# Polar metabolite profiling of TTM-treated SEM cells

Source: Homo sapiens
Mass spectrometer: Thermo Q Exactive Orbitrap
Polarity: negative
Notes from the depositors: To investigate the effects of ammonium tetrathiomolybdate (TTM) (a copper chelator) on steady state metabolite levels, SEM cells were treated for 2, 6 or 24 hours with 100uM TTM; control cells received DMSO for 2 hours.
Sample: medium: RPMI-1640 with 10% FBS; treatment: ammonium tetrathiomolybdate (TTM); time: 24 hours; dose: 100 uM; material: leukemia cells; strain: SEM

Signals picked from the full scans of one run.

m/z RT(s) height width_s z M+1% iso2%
325.184 90 2.9e6 18 1 24 8
297.152 90 1.7e6 20 1 24 -
447.133 90 1.4e6 17 1 23 -
742.540 90 1.2e6 36 1 65 -
334.001 90 6.6e5 7 - - -
289.023 90 4.3e5 9 - - -
268.982 90 3.9e5 9 - - -
341.179 90 3.5e5 9 - - -
379.210 90 3.4e5 8 - - -
422.763 90 3.1e5 9 - - -
152.985 90 3.0e5 26 - - -
108.003 90 2.9e5 24 - - -
150.014 90 2.8e5 10 - - -
154.993 90 2.7e5 10 - - -
522.920 92 2.6e6 28 1 35 -
763.564 92 1.7e6 36 1 51 -
870.588 92 1.0e6 22 - - -
151.981 92 8.4e5 14 - - -
122.991 92 7.6e5 15 - - -
388.060 92 6.8e5 15 - - -
290.990 92 6.6e5 14 - - -
426.986 92 6.3e5 21 - - -
749.535 92 6.0e5 21 - - -
845.577 92 5.7e5 16 - - -
700.530 92 3.9e5 48 - - -
351.217 92 3.7e5 14 - - -
336.327 92 3.1e5 18 - - -
517.316 92 3.0e5 12 - - -
373.991 92 3.0e5 23 - - -
288.015 92 2.7e5 15 - - -
327.163 92 2.5e5 14 - - -
218.986 92 2.3e5 6 - - -
311.168 93 3.1e6 22 1 22 9
276.987 93 2.9e6 14 1 10 -
391.023 93 2.1e6 13 1 21 -
792.541 93 2.0e6 28 - - -
94.114 93 1.7e6 9 - - -
224.002 93 1.6e6 11 - - -
260.992 93 1.5e6 16 - - -
259.984 93 1.3e6 15 - - -
798.251 93 1.2e6 10 1 47 19
878.975 93 1.1e6 7 - - -
868.574 93 1.0e6 15 1 52 -
94.112 93 9.7e5 10 - - -
849.609 93 9.5e5 59 - - -
369.980 93 9.1e5 10 - - -
305.018 93 8.5e5 13 - - -
105.751 93 8.4e5 15 - - -
337.012 93 8.0e5 9 - - -
832.985 93 7.8e5 11 1 51 -
94.225 93 6.8e5 8 - - -
341.060 93 6.7e5 14 - - -
154.996 93 6.6e5 9 - - -
872.603 93 6.1e5 23 1 41 -
179.017 93 6.0e5 14 - - -
752.561 93 5.8e5 40 - - -
794.550 93 5.5e5 13 - - -
486.939 93 5.0e5 18 - - -
205.159 93 4.9e5 17 - - -
880.972 93 4.6e5 9 - - -
107.991 93 4.5e5 13 - - -
141.092 93 4.5e5 38 - - -
960.510 93 4.4e5 11 - - -
271.227 93 4.3e5 11 - - -
305.974 93 4.0e5 16 - - -
806.556 93 3.9e5 22 - - -
745.558 93 3.6e5 42 - - -
740.524 93 3.4e5 17 - - -
303.015 93 3.4e5 7 - - -
230.994 93 3.3e5 16 - - -
337.947 93 3.2e5 5 - - -
762.511 93 2.8e5 16 - - -
154.984 93 2.6e5 8 - - -
856.608 93 2.5e5 16 - - -
275.979 94 2.7e6 17 - - -
420.032 94 2.3e6 14 1 20 -
281.248 94 1.5e6 25 1 22 -
259.118 94 1.2e6 13 - - -
212.002 94 1.2e6 14 - - -
123.998 94 1.1e6 14 - - -
815.029 94 1.0e6 11 - - -
842.558 94 7.9e5 20 1 47 -
363.977 94 7.5e5 13 - - -
239.059 94 7.5e5 26 - - -
331.139 94 7.1e5 15 - - -
94.753 94 6.7e5 16 - - -
223.133 94 5.8e5 28 - - -
269.248 94 4.8e5 17 - - -
860.612 94 4.8e5 25 - - -
135.986 94 4.5e5 16 - - -
257.989 94 4.4e5 20 - - -
207.139 94 4.1e5 23 - - -
253.217 94 4.1e5 15 - - -
94.224 94 3.7e5 11 - - -
584.356 94 3.6e5 16 - - -
170.995 94 3.4e5 6 - - -
182.028 94 3.3e5 10 - - -
94.334 94 3.2e5 8 - - -
804.577 94 3.1e5 42 - - -
243.123 94 2.9e5 13 - - -
